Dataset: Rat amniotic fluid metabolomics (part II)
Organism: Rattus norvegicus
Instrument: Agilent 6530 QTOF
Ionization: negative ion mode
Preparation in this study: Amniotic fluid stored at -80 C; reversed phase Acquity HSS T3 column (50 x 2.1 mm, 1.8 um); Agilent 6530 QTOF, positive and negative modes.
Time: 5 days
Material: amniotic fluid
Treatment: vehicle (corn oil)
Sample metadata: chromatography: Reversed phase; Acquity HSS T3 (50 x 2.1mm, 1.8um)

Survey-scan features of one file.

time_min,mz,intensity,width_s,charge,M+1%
22.52,664.417,1.1e3,4,1,45
22.52,194.924,9.3e2,14,-,-
22.53,149.919,1.1e3,13,-,-
22.53,284.875,9.5e2,14,-,-
22.54,310.930,2.3e3,17,-,-
22.55,297.243,4.0e3,4,-,-
22.55,502.156,2.0e3,13,-,-
22.55,445.212,1.6e3,9,-,-
22.55,530.295,1.4e3,3,-,-
22.55,455.254,1.0e3,12,-,-
22.56,558.332,4.3e3,3,-,-
22.56,636.349,2.6e3,3,-,-
22.56,430.268,1.6e3,5,-,-
22.56,426.171,1.2e3,4,-,-
22.56,488.163,1.1e3,13,-,-
22.57,132.942,4.5e3,45,-,-
22.57,321.205,4.2e3,5,1,24
22.57,383.172,3.6e3,4,-,-
22.57,299.227,3.1e3,3,-,-
22.57,353.143,2.6e3,4,-,-
22.57,382.144,2.0e3,4,-,-
22.57,585.492,2.0e3,4,1,49
22.57,451.163,1.9e3,4,1,43
22.57,372.117,1.5e3,3,-,-
22.57,379.155,1.4e3,8,-,-
22.57,497.253,1.1e3,4,-,-
22.57,354.146,1.0e3,4,-,-
22.57,726.455,4.5e3,4,1,38
22.57,347.283,3.7e3,2,1,18
22.57,599.509,2.5e3,4,1,53
22.57,357.312,1.6e3,3,-,-
22.57,716.429,1.2e3,4,-,-
22.57,393.120,1.1e3,3,-,-
22.57,449.319,9.4e2,6,-,-
22.58,429.264,4.5e3,6,-,-
22.58,694.429,2.3e3,4,1,44
22.58,371.240,1.7e3,5,-,-
22.58,519.152,1.3e3,6,-,-
22.58,503.380,1.1e3,3,-,-
22.60,554.328,3.9e3,4,1,33
22.60,242.220,3.4e3,6,-,-
22.60,375.275,3.1e3,3,1,29
22.60,309.203,2.7e3,5,-,-
22.60,371.173,2.2e3,5,-,-
22.60,287.222,2.0e3,6,-,-
22.60,542.339,1.6e3,3,-,-
22.60,135.898,1.3e3,18,-,-
22.60,632.348,1.3e3,3,-,-
22.60,341.144,1.3e3,5,-,-
22.60,291.232,1.2e3,3,-,-
22.60,464.319,1.1e3,3,-,-
22.60,620.361,9.7e2,3,-,-
22.60,507.144,9.2e2,5,-,-
22.61,461.307,1.8e3,3,-,-
22.61,535.396,1.5e3,6,-,-
22.61,455.249,1.2e3,6,-,-
22.62,192.928,2.2e3,34,-,-
22.62,505.352,1.1e3,5,1,35
22.62,180.972,1.5e3,25,-,-
22.62,104.953,9.2e2,14,-,-
22.63,173.927,3.8e3,12,-,-
22.63,371.235,2.0e3,3,-,-
22.63,506.129,1.2e3,5,-,-
22.63,215.031,1.1e3,16,-,-
22.64,370.147,2.0e3,2,-,-
22.64,512.200,1.8e3,16,-,-
22.64,834.297,1.7e3,3,-,-
22.64,498.190,1.4e3,8,-,-
22.64,315.236,1.4e3,2,-,-
22.64,610.272,1.2e3,2,-,-
22.64,394.288,1.1e3,9,-,-
22.64,201.889,1.0e3,5,-,-
22.64,148.933,1.0e3,3,-,-
22.65,698.324,4.7e3,2,1,27
22.65,654.309,4.2e3,3,1,46
22.65,587.508,3.9e3,3,1,38
22.65,704.338,3.7e3,3,1,34
22.65,548.298,3.6e3,3,1,29
22.65,640.294,3.5e3,3,1,36
22.65,626.322,3.4e3,3,1,35
22.65,573.493,2.3e3,6,1,51
22.65,414.172,2.0e3,2,-,-
22.65,491.367,1.5e3,12,-,-
22.65,616.291,1.5e3,3,-,-
22.65,694.308,1.3e3,3,-,-
22.65,688.293,1.2e3,2,-,-
22.65,618.376,9.7e2,5,-,-
22.65,756.282,9.6e2,2,-,-
22.65,716.294,9.4e2,2,-,-
22.65,678.260,9.4e2,2,-,-
22.66,439.339,1.5e3,7,-,-
22.66,215.034,1.1e3,5,-,-
22.67,757.403,4.8e3,3,-,-
22.67,467.138,4.2e3,2,-,-
22.67,918.583,2.6e3,3,-,-
22.67,514.170,2.5e3,3,-,-
22.67,531.196,2.1e3,3,-,-
22.67,593.166,2.1e3,4,-,-
22.67,472.160,1.9e3,3,-,-
22.67,490.162,1.7e3,9,-,-
22.67,473.161,1.5e3,6,-,-
22.67,675.527,1.5e3,4,-,-
22.67,478.167,1.3e3,2,-,-
22.67,561.115,1.1e3,3,-,-
22.67,751.373,1.0e3,3,-,-
22.67,814.444,9.8e2,5,-,-
22.67,661.154,9.8e2,3,-,-
22.67,481.169,5.1e3,3,1,46
22.67,655.470,4.7e3,2,1,43
22.67,366.211,4.5e3,3,-,-
22.67,747.373,3.8e3,2,-,-
22.67,299.258,3.4e3,4,-,-
22.67,447.150,3.4e3,3,-,-
22.67,745.442,3.2e3,3,-,-
22.67,807.410,2.4e3,2,-,-
22.67,754.397,1.4e3,2,-,-
22.67,756.429,1.4e3,3,-,-
22.67,875.397,1.3e3,3,-,-
22.67,462.130,1.3e3,3,-,-
22.67,543.147,1.3e3,3,1,42
22.67,729.394,1.2e3,3,-,-
22.67,755.401,1.1e3,3,-,-
22.67,742.435,1.1e3,4,-,-
22.67,479.166,1.1e3,3,-,-
22.68,715.416,3.9e3,3,-,-
22.68,759.413,3.6e3,2,1,47
22.68,714.397,3.1e3,2,-,-
22.68,453.172,3.0e3,5,-,-
22.68,448.141,3.0e3,2,-,-
22.68,733.402,2.8e3,4,-,-
22.68,826.595,2.8e3,3,1,57
22.68,723.371,2.6e3,2,-,-
22.68,721.440,2.5e3,2,-,-
22.68,725.371,2.2e3,2,1,51
22.68,425.161,1.6e3,4,1,33
22.68,730.398,1.4e3,3,-,-
22.68,724.387,1.2e3,3,-,-
22.68,773.394,1.2e3,3,-,-
22.68,731.397,1.1e3,2,-,-
22.68,587.144,1.1e3,6,-,-
22.69,451.164,3.6e3,4,-,-
22.69,735.413,3.5e3,4,1,53
22.69,422.132,3.4e3,3,-,-
22.69,501.182,3.3e3,4,-,-
22.69,734.418,3.2e3,2,-,-
22.69,439.208,3.1e3,3,-,-
22.69,691.419,3.0e3,3,1,35
22.69,709.402,2.4e3,3,-,-
22.69,690.395,2.3e3,3,-,-
22.69,423.152,2.1e3,3,-,-
22.69,431.106,2.0e3,2,-,-
22.69,449.159,1.1e3,4,-,-
22.69,444.152,1.1e3,2,-,-
22.69,401.163,1.0e3,3,-,-
22.69,454.164,9.7e2,3,-,-
22.70,711.413,3.1e3,4,1,45
22.70,441.134,2.8e3,3,-,-
22.70,476.183,2.8e3,3,-,-
22.70,401.288,2.3e3,3,1,40
22.70,685.398,2.2e3,2,-,-
22.70,667.418,2.0e3,3,-,-
22.70,701.372,1.7e3,2,-,-
22.70,419.317,1.6e3,14,-,-
22.70,569.161,1.4e3,3,-,-
22.70,687.407,1.3e3,3,-,-
22.70,675.374,1.3e3,2,-,-
22.70,465.355,1.1e3,6,-,-
22.70,504.162,1.0e3,2,-,-
22.70,353.204,1.0e3,7,-,-
22.71,477.179,4.3e3,2,1,30
22.71,417.135,3.7e3,3,-,-
22.71,315.211,3.6e3,3,-,-
22.71,605.455,3.4e3,3,-,-
22.71,337.191,3.3e3,3,-,-
22.71,312.172,3.2e3,62,-,-
22.71,325.238,2.9e3,2,-,-
22.71,710.416,2.6e3,2,-,-
22.71,398.130,2.6e3,3,-,-
22.71,581.453,2.0e3,2,-,-
22.71,545.162,1.7e3,4,-,-
22.71,409.103,1.7e3,3,-,-
22.71,661.396,1.7e3,2,1,51
22.71,686.413,1.5e3,3,-,-
22.71,643.417,1.4e3,2,-,-
22.71,399.156,1.2e3,3,-,-
22.71,483.190,1.1e3,3,-,-
22.71,431.315,1.1e3,4,-,-
22.72,408.160,2.2e3,3,-,-
22.72,466.167,1.8e3,2,-,-
22.72,613.151,1.1e3,3,-,-
22.72,443.312,1.1e3,7,-,-
22.72,184.904,9.6e2,4,-,-
22.73,433.332,2.7e3,3,1,30
22.73,502.160,2.0e3,2,-,-
22.73,421.329,1.6e3,7,-,-
22.73,594.374,1.5e3,4,1,45
22.73,804.419,1.1e3,22,-,-
22.73,166.923,1.0e3,8,-,-
22.74,644.394,1.8e3,3,1,43
22.74,253.217,1.2e3,3,-,-
